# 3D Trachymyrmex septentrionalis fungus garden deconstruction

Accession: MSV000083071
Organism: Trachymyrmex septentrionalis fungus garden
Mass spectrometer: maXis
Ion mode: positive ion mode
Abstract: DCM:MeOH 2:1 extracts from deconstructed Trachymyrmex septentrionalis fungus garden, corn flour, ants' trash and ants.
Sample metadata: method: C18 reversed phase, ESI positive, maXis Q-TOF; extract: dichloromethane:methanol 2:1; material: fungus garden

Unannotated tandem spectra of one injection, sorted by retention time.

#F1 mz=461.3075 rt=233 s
m/z:
123.120,145.049,186.167,201.117,202.111,203.113,218.141,258.169,259.179,261.133,284.171,401.068,443.285,461.308
Rel. Int.:
2,3,2,3,3,2,2,14,2,4,2,2,2,100

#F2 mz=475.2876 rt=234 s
m/z:
217.105,261.129,275.110,276.112,399.271,417.296,439.264,457.277,458.281,459.289,475.288
Rel. Int.:
3,6,86,6,5,3,4,58,13,3,100

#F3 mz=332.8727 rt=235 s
m/z:
123.115,126.052,140.141,143.093,145.048,159.065,202.106,203.102,203.118,216.123,217.130,245.150,259.048,324.219
Rel. Int.:
14,7,8,12,20,14,100,8,8,51,7,11,9,9

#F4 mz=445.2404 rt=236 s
m/z:
123.121,173.080,202.106,216.120,231.085,232.086,236.056,240.159,371.161,372.168,387.236,427.229,428.234,445.241
Rel. Int.:
5,4,18,4,39,4,4,3,5,4,6,22,4,100

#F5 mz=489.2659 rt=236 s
m/z:
130.049,159.070,165.021,213.066,213.125,216.127,248.055,275.110,276.112,386.082,471.255,472.259,473.241,489.267
Rel. Int.:
7,5,11,6,5,6,5,91,11,8,20,11,6,100

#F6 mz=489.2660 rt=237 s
m/z:
102.097,163.040,165.019,213.061,217.103,275.111,276.106,277.078,291.075,331.209,350.130,431.249,471.256,489.262
Rel. Int.:
8,8,8,9,11,100,8,9,11,9,8,13,21,96

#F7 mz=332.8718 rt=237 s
m/z:
99.044,102.092,123.118,145.052,159.064,184.096,202.109,203.113,216.122,217.130,227.138,245.149,324.181,324.213
Rel. Int.:
7,14,15,17,25,7,100,8,69,10,8,15,7,12

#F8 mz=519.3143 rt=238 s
m/z:
261.127,319.137,320.141,443.297,461.306,483.294,484.301,501.303,502.305,519.314
Rel. Int.:
5,78,13,4,5,10,3,51,15,100

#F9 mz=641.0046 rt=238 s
m/z:
173.098,230.104,232.217,279.071,386.158,510.231,517.968,540.000,583.252,602.025,603.017,621.255,638.312,641.012
Rel. Int.:
6,5,5,6,5,6,5,15,6,100,27,7,6,10

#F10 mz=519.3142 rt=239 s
m/z:
261.134,319.135,320.140,321.144,427.222,443.303,461.300,483.291,484.297,501.303,502.308,503.311,519.315
Rel. Int.:
4,78,10,3,3,4,3,20,7,46,6,3,100

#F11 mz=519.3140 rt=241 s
m/z:
261.134,305.157,319.135,320.139,445.246,461.304,483.286,501.304,502.307,519.311
Rel. Int.:
9,5,100,11,4,5,7,30,8,97

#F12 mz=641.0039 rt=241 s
m/z:
235.100,348.187,540.012,546.209,562.009,576.895,582.005,602.020,603.033,604.019,622.034,638.436,639.428,640.997
Rel. Int.:
5,4,10,9,4,4,5,100,11,11,21,5,7,13

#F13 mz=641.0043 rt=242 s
m/z:
213.117,216.124,268.090,348.068,403.168,449.185,539.992,546.211,602.021,603.022,622.031,623.034,638.420,641.004
Rel. Int.:
7,6,10,8,10,7,6,9,100,17,24,9,8,16

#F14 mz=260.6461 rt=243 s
m/z:
107.052,126.025,127.035,131.084,170.074,177.130,185.098,186.106,187.106,191.142,202.107,229.088,230.093,235.133
Rel. Int.:
21,26,38,9,34,18,100,72,9,10,11,19,21,22

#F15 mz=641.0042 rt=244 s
m/z:
213.125,318.000,346.060,346.161,466.111,510.223,519.994,582.014,602.021,603.019,622.034,638.413,639.410,641.003
Rel. Int.:
9,6,6,6,8,12,6,8,100,17,19,12,8,6

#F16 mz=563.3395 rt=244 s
m/z:
159.094,213.121,247.091,283.071,291.154,300.076,361.094,363.161,364.175,534.151,535.141,545.328,547.342,563.340
Rel. Int.:
7,11,7,8,10,6,8,38,10,8,9,41,7,100

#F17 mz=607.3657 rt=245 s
m/z:
97.072,102.093,234.121,353.081,393.199,407.190,408.185,549.359,571.349,572.364,589.352,590.366,591.345,607.365
Rel. Int.:
1,2,2,1,2,24,4,2,5,3,25,9,2,100

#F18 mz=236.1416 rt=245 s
m/z:
95.087,99.105,107.089,108.095,109.108,123.117,124.109,136.054,137.056,138.048,142.123,143.126,161.100,206.053
Rel. Int.:
4,5,4,4,4,6,6,31,9,21,100,13,4,4

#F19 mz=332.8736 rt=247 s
m/z:
95.088,102.093,123.118,145.052,153.048,159.070,160.073,162.073,202.107,216.123,217.125,245.148,279.152,324.219
Rel. Int.:
14,16,25,21,8,22,11,12,100,91,8,10,9,21

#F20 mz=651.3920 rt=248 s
m/z:
157.092,268.094,305.112,451.215,452.223,575.380,593.389,594.387,615.381,622.025,633.385,634.389,635.368,651.393
Rel. Int.:
2,4,2,13,2,2,2,3,5,3,22,6,2,100

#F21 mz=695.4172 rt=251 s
m/z:
155.072,185.095,192.067,217.081,235.041,238.085,284.193,359.260,434.179,539.160,564.120,661.997,677.402,695.421
Rel. Int.:
5,6,6,6,7,6,6,6,6,6,6,6,17,100

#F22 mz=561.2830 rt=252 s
m/z:
95.054,130.061,145.102,163.114,175.099,188.036,209.116,242.120,249.055,251.070,258.149,275.202,293.212,294.213
Rel. Int.:
10,11,11,27,14,13,57,29,22,12,16,16,100,18

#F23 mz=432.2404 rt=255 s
m/z:
95.049,149.096,163.112,173.096,191.106,196.113,209.119,210.120,242.121,258.152,275.113,275.201,293.211,294.212
Rel. Int.:
17,46,45,14,23,15,100,14,55,23,72,25,88,14

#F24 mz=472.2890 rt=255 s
m/z:
115.041,123.118,145.049,159.065,201.114,216.124,217.127,258.169,259.174,275.110,284.181,371.214,457.276,472.288
Rel. Int.:
14,15,15,25,11,100,12,75,12,16,9,12,11,9

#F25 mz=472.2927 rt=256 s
m/z:
99.046,123.119,159.066,201.112,202.108,216.124,217.126,258.171,275.109,319.130,324.217,371.217,457.275,472.290
Rel. Int.:
23,36,32,22,38,100,23,78,54,28,14,24,51,19

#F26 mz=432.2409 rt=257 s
m/z:
109.027,109.068,135.121,163.111,168.146,177.130,197.135,216.098,216.124,218.088,231.083,293.198,413.251,414.246
Rel. Int.:
17,18,23,17,17,22,18,17,27,19,39,20,100,19

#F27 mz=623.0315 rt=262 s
m/z:
289.943,331.954,351.960,393.971,413.978,415.972,455.986,457.985,475.993,477.989,540.006,541.008,558.016,623.032
Rel. Int.:
6,9,9,20,16,14,17,5,19,37,100,13,31,98

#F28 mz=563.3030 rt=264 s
m/z:
227.106,305.156,306.172,363.160,364.159,407.193,408.188,505.294,505.330,506.297,517.125,545.264,545.329,546.328
Rel. Int.:
9,12,9,100,13,33,16,13,14,9,9,13,89,15

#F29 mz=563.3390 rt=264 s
m/z:
202.104,217.129,247.081,305.158,345.148,349.171,363.163,407.187,456.413,505.287,505.336,545.327,546.329,563.339
Rel. Int.:
7,4,4,6,4,4,54,6,4,4,7,24,4,100

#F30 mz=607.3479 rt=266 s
m/z:
95.089,142.126,165.010,201.121,277.145,293.165,303.222,325.193,389.151,407.187,413.410,540.024,589.347,590.377
Rel. Int.:
14,12,18,14,14,13,14,17,17,100,15,14,34,12

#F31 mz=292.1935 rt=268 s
m/z:
102.090,123.120,145.048,146.055,159.062,162.077,202.108,203.107,204.114,216.125,227.137,228.120,245.155,284.189
Rel. Int.:
12,31,13,7,8,10,100,12,7,18,13,9,15,9

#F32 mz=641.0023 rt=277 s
m/z:
161.095,174.104,305.191,387.004,387.204,455.939,582.023,602.025,603.017,604.010,622.038,623.044,637.970,640.995
Rel. Int.:
6,6,5,7,7,5,5,100,8,7,9,6,6,17

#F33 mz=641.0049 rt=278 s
m/z:
121.105,136.066,226.055,243.108,293.208,300.990,437.211,540.008,582.014,602.023,603.033,622.030,637.973,641.008
Rel. Int.:
6,7,7,6,5,5,5,6,8,100,10,7,5,12

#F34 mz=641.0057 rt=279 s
m/z:
123.119,168.139,171.155,252.120,278.150,293.111,337.195,351.216,398.248,487.078,540.005,602.025,603.037,639.363
Rel. Int.:
7,6,7,6,6,7,6,8,6,7,9,100,15,7

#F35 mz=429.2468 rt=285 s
m/z:
129.027,133.070,193.051,202.110,203.112,227.142,231.083,241.107,266.097,327.225,331.202,412.235,415.961,429.245
Rel. Int.:
4,11,4,9,4,5,41,5,5,6,4,6,4,100

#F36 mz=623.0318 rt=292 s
m/z:
289.943,331.952,351.959,393.969,413.975,415.973,455.988,457.983,475.993,477.988,540.005,541.008,558.016,623.031
Rel. Int.:
7,12,8,23,14,14,22,7,24,40,100,11,34,90

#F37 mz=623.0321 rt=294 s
m/z:
289.943,331.953,351.961,393.970,413.976,415.972,455.986,457.983,475.993,477.990,540.006,541.008,558.017,623.032
Rel. Int.:
6,11,9,20,14,13,17,6,23,40,100,11,30,93

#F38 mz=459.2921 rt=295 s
m/z:
95.089,111.124,135.052,159.118,217.106,233.097,243.141,246.067,275.111,277.110,401.245,441.280,442.285,459.289
Rel. Int.:
7,8,7,9,8,6,7,13,100,8,7,67,14,59

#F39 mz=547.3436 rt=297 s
m/z:
305.161,363.161,364.167,471.328,489.342,490.345,529.335,530.338,531.339,547.343
Rel. Int.:
4,42,10,5,2,4,65,23,4,100

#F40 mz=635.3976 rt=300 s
m/z:
331.216,393.207,451.216,452.211,559.388,577.395,617.389,618.388,619.396,633.400,635.398
Rel. Int.:
1,1,12,2,3,5,25,8,3,1,100

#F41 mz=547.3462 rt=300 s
m/z:
305.155,363.163,364.163,471.331,489.341,529.333,530.337,547.345
Rel. Int.:
5,59,6,4,6,61,14,100

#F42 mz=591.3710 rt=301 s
m/z:
349.183,407.189,408.196,515.356,533.369,534.367,573.360,574.363,575.367,591.371
Rel. Int.:
2,27,3,4,6,2,37,12,5,100

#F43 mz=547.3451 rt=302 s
m/z:
103.041,193.030,258.084,289.164,305.157,363.166,364.166,365.152,471.321,489.314,489.350,529.332,530.337,547.346
Rel. Int.:
3,4,3,3,8,29,14,4,4,4,4,39,13,100

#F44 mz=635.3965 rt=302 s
m/z:
135.080,393.215,451.215,452.213,559.385,577.392,617.386,618.387,619.406,633.381,635.398
Rel. Int.:
1,1,7,2,1,3,20,4,1,1,100

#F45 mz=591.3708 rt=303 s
m/z:
103.042,111.010,217.086,265.152,309.198,363.170,407.186,408.187,515.362,533.361,573.363,574.367,575.378,591.369
Rel. Int.:
3,3,2,2,3,3,14,3,3,11,30,7,3,100

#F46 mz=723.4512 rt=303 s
m/z:
100.116,103.096,114.922,216.128,257.076,263.084,277.216,379.206,411.046,539.255,627.305,665.435,705.435,723.453
Rel. Int.:
3,3,3,3,3,3,4,4,3,3,3,3,9,100

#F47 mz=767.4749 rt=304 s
m/z:
177.056,221.137,232.056,411.219,440.087,463.207,507.072,521.176,617.866,701.404,749.471,750.470,765.469,767.476
Rel. Int.:
4,4,4,5,5,4,4,4,4,6,12,4,5,100

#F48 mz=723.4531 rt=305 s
m/z:
111.116,115.076,315.053,355.184,367.168,539.272,581.303,622.035,647.436,665.449,705.444,706.444,707.443,723.451
Rel. Int.:
1,1,1,1,1,2,1,1,1,2,7,4,1,100

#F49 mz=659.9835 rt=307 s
m/z:
331.158,333.203,347.182,349.168,349.194,350.178,351.173,351.214,367.178,368.184,369.189,385.191,386.192,657.386
Rel. Int.:
9,31,16,66,46,11,12,15,100,29,10,55,10,8

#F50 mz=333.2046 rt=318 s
m/z:
123.116,145.050,187.029,194.103,202.108,203.037,203.104,216.120,220.178,266.117,287.126,313.214,331.209,333.203
Rel. Int.:
6,15,7,6,21,6,10,11,7,8,6,6,13,100

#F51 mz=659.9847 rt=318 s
m/z:
95.092,109.105,163.150,245.225,263.240,333.205,334.212,335.211,337.273,338.273,349.169,367.178,368.180,602.025
Rel. Int.:
6,6,6,6,5,31,6,5,100,16,16,45,8,6

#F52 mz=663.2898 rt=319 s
m/z:
137.136,149.135,155.009,175.152,234.975,307.188,333.201,335.220,336.219,337.237,337.273,338.273,355.185,622.025
Rel. Int.:
5,4,5,4,4,4,10,7,5,19,100,14,4,6

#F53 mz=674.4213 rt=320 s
m/z:
186.070,201.093,202.096,245.083,246.087,247.083,261.109,262.114,347.183,349.199,367.181
Rel. Int.:
8,17,3,100,13,4,28,5,4,13,4

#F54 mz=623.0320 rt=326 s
m/z:
331.955,351.961,353.956,393.971,413.978,415.973,455.987,457.984,475.993,477.989,540.007,541.008,558.016,623.033
Rel. Int.:
8,8,5,22,16,11,18,6,20,36,99,11,32,100

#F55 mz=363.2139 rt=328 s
m/z:
107.088,128.064,135.114,140.143,150.988,162.011,202.105,203.102,208.073,216.126,249.124,279.107,331.189,363.212
Rel. Int.:
5,5,5,6,5,5,13,11,5,6,5,6,13,100

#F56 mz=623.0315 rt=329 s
m/z:
289.944,331.954,351.960,393.970,413.978,415.974,455.988,475.992,477.990,478.988,540.005,541.007,558.016,623.032
Rel. Int.:
6,10,9,19,12,13,18,20,34,6,100,13,34,99

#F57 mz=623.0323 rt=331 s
m/z:
289.944,331.954,351.960,393.970,413.976,415.972,455.987,457.982,475.992,477.989,540.006,541.007,558.017,623.032
Rel. Int.:
5,12,8,22,14,12,19,5,21,36,100,11,31,95

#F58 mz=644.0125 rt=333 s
m/z:
273.199,300.297,331.189,332.191,333.207,334.200,335.220,336.221,348.166,363.216,365.159,602.015,644.017
Rel. Int.:
4,4,100,34,7,4,35,7,4,3,3,5,9

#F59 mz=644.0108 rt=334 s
m/z:
290.006,313.178,331.187,332.187,333.208,334.206,335.218,336.224,602.003,644.004
Rel. Int.:
3,5,100,29,11,9,67,15,3,4

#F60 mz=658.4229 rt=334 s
m/z:
127.033,185.100,186.106,230.095,231.099,331.184,347.154,353.155,365.158,366.160,369.189,578.416,579.411,614.433
Rel. Int.:
10,25,50,100,11,19,11,5,24,5,5,16,6,12
